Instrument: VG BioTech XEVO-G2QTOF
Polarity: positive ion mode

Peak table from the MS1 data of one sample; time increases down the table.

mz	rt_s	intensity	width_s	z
113.960	27	4.0e2	1	-
118.943	29	5.2e2	3	-
159.966	29	4.4e2	3	-
186.956	31	1.0e3	18	-
182.985	31	5.9e2	3	-
163.939	32	5.4e2	5	-
159.965	35	3.8e2	1	-
163.943	35	4.3e2	1	-
143.959	36	4.2e2	4	1
182.989	36	4.3e2	1	-
159.967	36	4.9e2	1	-
163.940	37	4.5e2	1	-
113.963	37	6.7e2	3	-
163.942	38	4.8e2	2	-
163.939	39	4.6e2	2	-
145.928	39	3.9e2	1	-
128.950	40	7.9e2	4	1
143.959	41	4.4e2	4	-
159.967	41	4.8e2	1	-
288.959	43	5.7e2	1	-
298.938	43	5.9e2	1	-
413.869	43	4.8e2	1	-
185.961	43	4.7e2	1	-
227.985	43	6.6e2	1	-
415.872	43	3.7e2	4	-
470.918	43	4.1e2	1	-
385.874	43	3.7e2	2	-
298.942	44	6.7e2	1	-
240.949	44	5.9e2	1	-
271.946	44	6.6e2	1	-
297.944	44	4.6e2	1	-
413.878	44	4.4e2	1	-
107.001	44	7.3e2	4	-
499.907	44	5.7e2	1	-
726.880	44	3.8e2	1	-
453.909	44	3.7e2	1	-
231.919	44	3.6e2	3	-
423.945	44	4.5e2	1	-
869.849	44	5.8e2	2	-
611.889	44	9.8e2	2	-
